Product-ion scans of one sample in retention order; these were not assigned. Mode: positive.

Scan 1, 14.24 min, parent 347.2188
77.0060/3.1%;88.0614/2.4%;95.0163/6.4%;111.1082/2.5%;139.9400/2.2%;323.8486/2.4%;347.2190/100.0%

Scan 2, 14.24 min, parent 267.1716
57.0705/3.3%;71.0862/2.1%;83.0861/2.3%;88.0399/2.3%;97.1016/2.2%;98.9846/13.3%;116.9681/3.4%;155.0467/1.9%;180.1180/1.9%;185.1284/29.1%;194.1338/100.0%;202.8952/2.7%;203.1390/91.2%;206.1432/4.2%;212.1442/11.0%;215.1487/2.2%;220.9058/4.0%;226.1549/8.8%

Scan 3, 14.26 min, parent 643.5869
76.0303/3.7%;137.0083/20.3%;153.0035/40.5%;155.0188/20.7%;160.1720/4.4%;171.0139/100.0%;178.0355/4.0%;256.1311/4.0%;391.3054/32.9%;520.9203/4.1%;643.5876/33.5%

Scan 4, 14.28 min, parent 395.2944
68.0777/3.1%;111.0517/3.1%;114.9542/2.9%;129.9764/3.4%;160.1082/2.8%;216.9854/3.4%;216.9983/7.2%;269.3281/3.3%;275.1273/4.6%;291.3288/3.3%;313.0189/3.7%;351.2928/13.5%;351.7940/12.2%;352.2924/4.5%;357.2038/3.2%;362.8010/4.8%;363.3016/11.0%;395.2960/100.0%

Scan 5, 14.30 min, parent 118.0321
53.0235/1.3%;58.0657/2.0%;59.0736/3.7%;76.9336/1.2%;77.0059/57.1%;95.0164/100.0%;112.9672/1.6%;113.0267/2.5%;113.9533/1.6%;118.0322/20.3%

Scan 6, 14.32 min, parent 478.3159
60.0451/21.8%;81.0704/31.2%;86.0971/25.1%;88.0398/20.5%;95.0860/20.6%;106.0502/66.6%;107.0859/17.0%;135.1168/12.9%;145.1012/12.0%;147.1168/11.8%;151.1118/15.9%;163.0156/11.7%;202.1074/13.6%;216.2239/14.8%;306.2790/100.0%;337.2523/14.5%;355.2621/23.8%;460.3056/36.8%

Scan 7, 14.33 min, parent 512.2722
166.9455/11.6%;168.9251/2.9%;170.8920/2.8%;176.9302/5.0%;194.9407/88.3%;205.9686/4.9%;212.9516/29.4%;215.9761/4.7%;215.9898/9.0%;217.9566/100.0%;219.9847/6.7%;235.9673/15.1%;252.8751/2.8%;258.9825/9.2%;281.2330/3.6%;398.1891/3.0%;415.1974/3.2%

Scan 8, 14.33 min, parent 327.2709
55.0550/1.5%;67.0549/1.9%;69.0705/3.7%;77.0059/79.1%;81.0704/3.5%;83.0861/4.2%;95.0164/100.0%;95.0860/2.9%;97.1017/5.4%;109.0320/2.3%;109.1017/2.1%;111.1171/2.0%;118.0321/14.6%;147.0836/3.2%;173.0991/1.9%;249.2579/2.0%;309.2607/7.8%;327.2710/90.4%

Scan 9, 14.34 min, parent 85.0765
58.0658/7.9%;68.0501/10.5%;85.0766/100.0%

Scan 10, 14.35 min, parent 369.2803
77.0059/50.4%;214.1303/28.3%;285.3291/24.7%;319.9155/30.3%;340.2708/64.5%;347.1527/28.3%;349.2768/72.6%;349.7772/100.0%;352.2729/24.1%;361.2831/28.6%

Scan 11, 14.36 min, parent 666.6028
121.0137/4.9%;137.0085/17.3%;138.9877/1.1%;153.0034/44.6%;155.0190/24.6%;162.0402/2.2%;171.0139/100.0%;178.0350/3.3%;194.0302/7.9%;373.2957/1.3%;389.2897/2.5%;391.3058/36.7%;407.3000/2.1%;411.7074/1.0%;414.3208/4.3%;625.5782/2.7%;643.5873/35.7%

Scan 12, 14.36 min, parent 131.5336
78.9996/33.6%;88.0048/100.0%;97.0101/10.0%;100.0147/2.5%;111.0207/8.9%;115.9643/15.8%;116.9723/3.9%

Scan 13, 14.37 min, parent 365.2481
68.9043/4.6%;266.2324/3.5%;295.8314/4.0%;347.2578/17.6%;365.2474/100.0%

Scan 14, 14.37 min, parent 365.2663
110.9244/1.9%;120.0775/1.6%;178.2299/2.1%;347.2575/8.2%;365.2679/100.0%

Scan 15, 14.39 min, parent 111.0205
77.9994/2.5%;78.9996/31.7%;88.0048/100.0%;97.0101/7.2%

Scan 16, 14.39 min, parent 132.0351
78.9995/17.2%;79.9971/10.1%;81.0116/1.7%;88.0048/100.0%;89.0025/57.8%;91.0094/2.4%;97.0100/14.5%;97.0438/1.8%;98.0078/7.4%;100.0144/6.0%;111.0206/9.4%;112.0182/8.4%;115.9643/13.2%;117.9597/6.0%;118.9676/2.8%;125.9348/1.9%

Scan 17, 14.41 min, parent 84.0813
56.0501/100.0%;57.0535/11.9%;61.9014/4.9%;84.0814/14.8%

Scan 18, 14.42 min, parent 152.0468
69.9942/3.8%;78.9995/21.3%;79.0184/4.1%;88.0048/100.0%;91.0090/3.9%;96.9955/1.8%;97.0100/14.0%;100.0144/7.9%;111.0206/60.5%;115.9643/12.7%;116.9720/2.0%;133.9748/8.3%;138.9801/9.1%;139.9879/1.0%

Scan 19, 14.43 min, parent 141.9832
51.9694/3.3%;59.9308/11.4%;100.9569/8.2%;118.1505/3.8%;118.9676/100.0%;141.9834/19.9%

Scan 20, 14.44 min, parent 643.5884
50.0349/4.3%;97.0450/5.3%;121.0136/6.6%;131.1675/4.7%;137.0028/4.2%;137.0085/19.5%;139.9543/4.2%;149.9515/4.5%;149.9991/4.7%;153.0036/27.5%;155.0188/20.0%;171.0139/100.0%;194.0296/6.1%;226.8296/4.2%;308.7014/5.1%;391.3052/35.9%;541.1406/4.4%;643.5897/33.6%

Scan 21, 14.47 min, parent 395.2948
52.0054/2.4%;52.9934/2.3%;57.0706/2.2%;78.0560/2.4%;96.0156/2.2%;182.8370/2.7%;218.0910/6.1%;233.1509/2.6%;240.1216/2.3%;302.9224/2.6%;314.0428/2.5%;351.2919/17.2%;351.7943/7.4%;352.2924/4.6%;395.2958/100.0%

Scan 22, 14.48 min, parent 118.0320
58.0658/3.1%;59.0736/1.9%;77.0059/55.7%;95.0163/100.0%;112.9674/1.2%;113.0268/1.6%;118.0321/20.8%

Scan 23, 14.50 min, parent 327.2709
67.0549/1.8%;69.0705/3.9%;77.0059/72.4%;81.0704/4.1%;83.0861/3.5%;95.0164/100.0%;95.0861/3.7%;97.1017/4.4%;109.0319/2.4%;109.1015/2.3%;111.1172/1.8%;118.0321/13.6%;147.0835/2.8%;161.0991/1.7%;173.0993/2.0%;249.2574/2.6%;309.2607/9.1%;327.2709/86.0%

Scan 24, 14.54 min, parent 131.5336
78.9995/27.4%;88.0048/100.0%;97.0098/6.9%;111.0205/7.6%;115.9644/15.9%;116.9720/5.5%

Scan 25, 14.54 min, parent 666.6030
121.0137/4.4%;137.0084/20.1%;153.0034/41.1%;155.0190/24.9%;156.9984/1.7%;162.0399/2.6%;171.0139/100.0%;172.9933/1.0%;178.0349/3.3%;194.0298/7.1%;389.2904/3.5%;391.3056/31.7%;407.3004/3.2%;414.3205/2.5%;625.5782/3.1%;643.5870/29.7%

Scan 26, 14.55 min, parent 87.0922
53.6747/3.3%;57.2227/3.0%;60.3985/3.2%;68.1043/2.9%;70.0658/49.1%;70.2139/2.7%;70.3060/3.2%;87.0922/100.0%

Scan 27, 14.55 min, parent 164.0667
68.9560/1.4%;82.0143/44.8%;96.9956/2.1%;100.0247/100.0%;106.0374/2.5%;113.9641/2.0%;114.1388/1.4%;116.9442/1.5%;118.0352/29.7%;123.0405/23.1%;140.9724/2.3%;141.0509/8.6%;146.0631/16.6%;152.1833/1.4%

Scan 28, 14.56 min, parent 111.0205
70.0658/2.4%;78.9995/30.9%;88.0048/100.0%;97.0099/7.2%

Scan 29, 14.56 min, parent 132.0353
78.9995/22.8%;79.9972/10.4%;88.0048/100.0%;89.0024/63.4%;97.0098/9.2%;98.0076/9.0%;100.0112/3.3%;100.0145/3.3%;111.0204/8.4%;111.0895/2.5%;112.0185/4.6%;115.9643/14.1%;116.9721/2.6%;117.8673/2.1%;117.9597/8.0%

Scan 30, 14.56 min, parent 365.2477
56.0421/3.9%;57.0705/4.3%;69.0704/3.2%;93.9610/3.4%;95.0167/4.6%;288.0389/3.6%;305.2496/5.5%;347.2579/69.4%;365.2476/100.0%

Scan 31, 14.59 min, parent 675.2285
400.1530/11.1%;429.1926/33.5%;473.1811/14.6%;483.1659/8.7%;501.1771/17.8%;516.2363/8.8%;527.1554/7.9%;539.1918/19.8%;540.1954/50.8%;543.2220/11.2%;544.2317/36.2%;571.2196/83.2%;572.2215/94.6%;588.2217/100.0%;616.2117/24.9%;629.2241/22.1%;657.2178/18.0%;675.2253/15.1%

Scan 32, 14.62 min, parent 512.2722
51.0126/3.5%;114.9594/4.7%;166.9452/6.1%;176.9300/5.5%;194.9407/100.0%;205.9687/3.9%;212.9512/27.4%;217.9566/94.1%;219.9852/5.7%;234.0002/6.0%;235.9673/17.0%;258.9826/7.5%;344.2687/3.7%;471.1268/5.0%

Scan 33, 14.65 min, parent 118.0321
58.0657/2.2%;59.0736/2.7%;74.9967/1.4%;77.0059/50.9%;95.0164/100.0%;95.0495/1.6%;106.9777/1.2%;108.8880/1.4%;112.9669/1.4%;113.0267/2.6%;118.0321/20.4%

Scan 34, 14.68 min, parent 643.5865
95.9965/3.6%;97.9172/4.6%;121.0138/5.7%;137.0086/19.7%;153.0035/48.7%;155.0188/23.4%;165.9490/4.5%;171.0139/100.0%;194.0301/7.2%;286.8925/4.1%;391.3054/33.9%;422.6527/4.7%;521.2487/5.6%;556.2675/13.6%;615.2092/7.0%;643.5888/29.3%

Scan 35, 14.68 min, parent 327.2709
67.0550/1.9%;69.0705/3.2%;77.0059/79.2%;81.0704/3.9%;83.0861/3.7%;95.0164/100.0%;95.0861/3.1%;97.1017/3.9%;109.0318/2.3%;109.1015/2.6%;111.1171/2.1%;118.0321/13.8%;147.0839/2.3%;173.0992/1.8%;249.2578/2.5%;281.2293/1.8%;309.2607/8.4%;327.2711/93.0%

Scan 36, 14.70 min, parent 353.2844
57.0706/3.3%;66.9893/2.9%;75.0265/3.2%;77.0059/7.7%;95.0164/8.4%;95.0862/2.9%;153.0544/3.6%;181.0492/4.9%;191.1069/4.1%;209.1172/68.5%;231.7933/2.8%;237.1122/100.0%;255.1224/11.7%;293.1742/15.6%;296.3464/3.3%;297.1693/12.1%;311.1864/3.0%;353.2853/5.9%

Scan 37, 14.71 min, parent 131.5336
65.0625/2.1%;69.9942/2.4%;78.9327/1.9%;78.9995/22.9%;88.0048/100.0%;90.0355/2.1%;97.0100/11.3%;100.0143/2.2%;108.8625/2.2%;111.0204/7.2%;115.9642/13.8%;116.9720/3.1%

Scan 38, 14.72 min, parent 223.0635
72.0450/2.2%;73.0476/1.3%;86.0606/11.4%;125.0365/1.9%;137.0365/1.3%;139.0519/2.2%;140.9614/1.8%;149.0235/2.6%;152.0739/2.4%;158.9719/2.0%;173.0739/1.8%;187.0896/1.9%;195.1145/100.0%;206.0843/2.2%;207.0319/7.2%;209.0112/3.1%;217.0691/1.5%;223.0636/27.5%

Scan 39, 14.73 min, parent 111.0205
77.9754/2.9%;78.9995/32.9%;88.0047/100.0%;97.0102/9.1%

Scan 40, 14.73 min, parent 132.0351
50.9815/2.4%;78.9995/16.8%;79.9972/14.0%;82.8707/2.4%;88.0048/100.0%;89.0025/81.0%;97.0100/16.6%;98.0077/14.1%;100.0109/3.7%;100.0142/6.3%;107.0129/2.5%;109.0320/2.4%;111.0207/16.1%;112.0181/7.4%;115.9643/14.9%;116.9723/3.5%;117.9597/9.8%

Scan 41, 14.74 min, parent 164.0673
77.0011/1.9%;82.0143/44.8%;96.9957/2.3%;100.0248/100.0%;113.9640/2.3%;118.0352/25.8%;123.0405/21.6%;140.9720/3.4%;140.9843/2.9%;141.0509/8.4%;146.0633/23.9%

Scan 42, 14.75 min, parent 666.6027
121.0137/4.2%;137.0085/20.4%;138.9875/1.1%;139.0240/1.1%;153.0035/44.8%;155.0191/23.5%;156.9983/1.3%;162.0398/2.3%;171.0139/100.0%;178.0353/3.4%;194.0300/6.1%;389.2901/4.4%;391.3057/32.6%;407.3013/3.5%;414.3218/3.4%;625.5826/2.2%;643.5877/28.6%

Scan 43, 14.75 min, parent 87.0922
70.0658/47.1%;83.9288/4.5%;87.0922/100.0%

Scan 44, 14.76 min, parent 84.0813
54.9681/5.6%;56.0502/100.0%;57.0535/20.7%;63.0527/4.7%;84.0814/17.3%

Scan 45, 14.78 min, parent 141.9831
59.9309/10.2%;84.9717/3.6%;100.9572/5.9%;118.9676/100.0%;128.9631/5.4%;141.9834/13.1%

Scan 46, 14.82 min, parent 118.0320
58.0658/1.0%;59.0735/2.6%;70.0886/1.1%;76.9336/1.3%;77.0059/56.7%;95.0164/100.0%;100.0059/1.0%;112.9668/1.0%;113.0267/1.6%;118.0321/20.9%

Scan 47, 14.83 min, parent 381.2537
57.0705/5.6%;71.0861/2.0%;85.1018/2.0%;210.9935/2.4%;216.1463/4.6%;217.1732/3.2%;225.1519/17.0%;233.1495/1.9%;333.2833/6.1%;342.2870/14.9%;342.7887/2.8%;351.2924/100.0%;351.7936/12.7%;353.7978/2.9%;362.8006/34.3%;363.3015/5.1%;365.2482/55.6%;374.3092/3.5%

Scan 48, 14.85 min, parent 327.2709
55.0550/1.9%;67.0549/1.9%;69.0704/3.3%;77.0059/88.7%;81.0704/3.7%;83.0861/4.5%;95.0164/100.0%;95.0860/3.4%;97.1015/4.7%;109.0319/2.1%;118.0321/14.3%;147.0834/3.7%;171.0141/2.3%;173.0993/2.0%;249.2577/2.5%;304.1828/4.9%;309.2606/10.4%;327.2710/93.9%

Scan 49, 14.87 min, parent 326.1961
121.0136/5.8%;137.0085/22.9%;153.0034/41.3%;155.0191/13.8%;171.0139/77.6%;178.0350/3.3%;194.0300/4.9%;203.0917/3.3%;219.0867/20.7%;221.1023/24.4%;233.9002/6.8%;237.0972/69.6%;243.8843/4.7%;260.1136/5.7%;261.8946/12.0%;285.1693/13.4%;303.1804/100.0%;326.1964/4.0%

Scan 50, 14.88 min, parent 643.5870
137.0084/17.7%;153.0034/36.9%;155.0188/16.7%;171.0139/78.3%;391.3064/24.4%;469.1871/26.9%;483.2022/29.9%;510.1889/20.4%;511.2334/40.0%;512.2414/16.5%;521.2184/36.1%;539.2285/29.7%;555.2238/21.3%;556.2315/100.0%;565.2074/21.8%;583.2184/44.1%;625.2284/23.0%;643.5868/31.2%

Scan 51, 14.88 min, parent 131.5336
53.9079/2.2%;69.9942/4.3%;78.9995/25.8%;88.0048/100.0%;97.0099/8.5%;100.0146/3.6%;111.0204/5.4%;115.9644/15.1%;116.9720/3.4%

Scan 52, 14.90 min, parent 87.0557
63.9481/8.3%;70.0658/100.0%;75.9020/8.9%;87.0557/27.2%

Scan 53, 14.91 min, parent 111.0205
62.8945/2.2%;78.9995/24.0%;84.9674/1.5%;88.0048/100.0%;97.0100/7.5%;100.0112/1.9%

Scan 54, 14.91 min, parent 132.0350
51.0032/1.9%;70.9919/2.0%;78.9995/14.2%;79.9972/5.6%;88.0048/100.0%;89.0025/61.8%;97.0099/11.9%;98.0076/8.0%;100.0142/4.9%;111.0207/9.9%;112.0182/5.8%;115.9642/12.2%;116.9720/3.6%;117.9596/4.8%;118.9675/2.5%

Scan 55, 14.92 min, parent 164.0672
50.9874/2.4%;82.0143/43.2%;100.0247/100.0%;113.9640/4.2%;118.0352/24.7%;123.0406/22.9%;140.9724/4.2%;141.0509/7.4%;146.0631/26.0%

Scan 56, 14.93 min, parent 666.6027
121.0138/5.9%;137.0085/22.6%;138.9878/1.3%;153.0034/43.0%;155.0190/24.3%;156.9984/1.7%;162.0402/1.9%;171.0138/100.0%;178.0348/3.4%;194.0300/7.3%;322.2715/1.2%;373.2946/1.3%;389.2901/3.1%;391.3054/31.0%;407.2995/3.6%;414.3212/4.2%;625.5760/3.4%;643.5871/32.2%

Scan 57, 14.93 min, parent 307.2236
80.9930/3.3%;95.0859/4.1%;133.0778/2.9%;149.0235/4.7%;169.0835/4.6%;288.2204/3.7%;289.1077/7.1%;307.2242/100.0%

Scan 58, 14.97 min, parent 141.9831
59.9309/12.6%;68.1002/4.0%;100.9572/8.3%;114.9971/4.8%;118.9676/100.0%;128.9637/5.0%;141.9834/17.4%

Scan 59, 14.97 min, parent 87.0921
51.4756/2.8%;57.2510/2.9%;70.0657/47.8%;87.0922/100.0%

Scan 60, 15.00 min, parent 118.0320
58.0658/2.0%;59.0736/2.2%;77.0059/56.1%;80.0976/1.1%;95.0163/100.0%;113.0269/1.4%;118.0321/18.7%

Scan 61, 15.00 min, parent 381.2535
57.0705/6.1%;71.0861/3.7%;109.1014/3.7%;207.1414/4.3%;210.9938/3.6%;215.1384/3.7%;216.1461/4.1%;217.1738/6.0%;225.1517/32.0%;333.2824/6.3%;342.2873/14.9%;351.2923/100.0%;351.7932/19.3%;353.7956/4.4%;362.8003/49.4%;363.3017/7.3%;365.2480/81.2%;374.3086/3.4%

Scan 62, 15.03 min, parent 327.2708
67.0548/2.3%;69.0705/3.5%;77.0059/92.1%;81.0704/3.8%;83.0861/4.4%;95.0164/100.0%;95.0860/3.2%;97.1016/4.5%;109.0318/2.6%;109.1015/1.9%;111.1171/2.3%;118.0321/13.1%;147.0836/3.0%;173.0990/1.8%;249.2577/1.9%;281.2281/2.0%;309.2603/10.0%;327.2710/93.6%

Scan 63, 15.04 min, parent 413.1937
86.0967/2.4%;153.0033/5.0%;153.0523/7.9%;170.9626/2.5%;171.0138/7.3%;172.0137/3.0%;207.0866/2.7%;221.1036/2.8%;225.8651/2.4%;259.2104/2.3%;299.8750/2.4%;301.0686/18.0%;321.2098/5.9%;333.9155/2.6%;339.2213/3.2%;372.2824/3.7%;390.2928/18.1%;413.1935/100.0%

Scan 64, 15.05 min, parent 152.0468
69.9942/3.3%;78.9995/23.9%;88.0048/100.0%;91.0091/3.2%;96.9956/1.7%;97.0100/13.3%;100.0110/1.3%;100.0144/7.4%;111.0206/66.7%;115.9643/13.6%;116.9722/2.6%;133.9747/9.4%;138.9801/8.9%;139.9883/1.3%

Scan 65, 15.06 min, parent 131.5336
78.9996/27.6%;88.0048/100.0%;97.0100/7.7%;109.0140/2.6%;111.0204/8.3%;115.9645/16.3%;116.9718/2.8%;117.1085/2.2%

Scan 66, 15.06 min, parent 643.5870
84.9482/3.9%;97.0441/4.2%;121.0139/6.1%;124.0925/3.7%;124.8811/4.0%;137.0083/18.8%;153.0035/50.0%;155.0193/26.0%;171.0139/100.0%;194.0296/9.0%;237.0610/4.3%;391.3066/39.0%;410.2982/4.2%;593.2370/8.5%;603.2379/4.6%;629.6738/5.1%;643.5875/51.9%

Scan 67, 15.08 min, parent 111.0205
57.9930/2.0%;63.9705/2.9%;77.9994/3.2%;78.9995/24.5%;81.9233/2.6%;88.0048/100.0%;97.0099/9.6%

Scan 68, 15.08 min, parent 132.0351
69.9943/3.6%;70.9921/2.3%;78.9995/23.3%;79.9972/13.3%;84.0296/2.4%;88.0048/100.0%;89.0025/80.7%;97.0100/12.9%;98.0076/8.6%;100.0143/5.6%;111.0205/11.3%;112.0183/9.8%;115.9645/21.8%;116.9724/4.7%;117.9596/10.6%

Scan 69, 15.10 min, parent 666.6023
121.0138/5.2%;137.0085/19.0%;153.0034/37.0%;155.0191/21.2%;156.9983/1.1%;162.0403/1.7%;171.0139/100.0%;178.0353/3.6%;194.0301/7.7%;389.2904/2.3%;391.3057/31.5%;407.3006/1.8%;414.3217/3.2%;625.5766/2.1%;643.5872/28.5%

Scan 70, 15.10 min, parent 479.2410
167.0367/19.7%;181.0524/21.0%;189.0056/16.2%;195.0680/12.8%;199.0261/13.4%;213.0421/31.5%;216.2117/10.9%;217.0368/12.5%;227.0579/26.1%;231.0530/11.6%;241.0735/23.5%;297.1352/9.8%;307.2826/12.3%;379.1770/22.1%;397.1871/21.2%;415.1988/100.0%;433.2088/12.8%;438.2141/20.9%

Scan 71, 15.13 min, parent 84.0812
56.0501/100.0%;57.0535/33.0%;80.9099/5.8%;84.0812/11.2%

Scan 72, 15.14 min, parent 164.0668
71.9275/4.4%;82.0143/49.4%;96.9955/5.0%;100.0248/100.0%;118.0351/30.9%;123.0405/21.6%;125.9756/5.6%;141.0510/6.8%;146.0633/59.8%

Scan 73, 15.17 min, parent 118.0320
58.0658/3.2%;59.0736/2.0%;77.0059/61.4%;95.0164/100.0%;112.9671/1.3%;113.0267/1.6%;118.0322/19.4%

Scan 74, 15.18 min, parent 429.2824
64.9059/2.3%;86.0969/2.5%;117.9821/2.4%;408.7896/3.4%;429.2817/100.0%

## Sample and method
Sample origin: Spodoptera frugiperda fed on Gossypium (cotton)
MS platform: Q Exactive
Preparation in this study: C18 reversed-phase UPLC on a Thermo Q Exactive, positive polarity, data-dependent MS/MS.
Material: larval faeces
Method: C18 reversed phase UPLC, positive mode, Q Exactive
Title: Massive Cotton pos gutcontent faeces
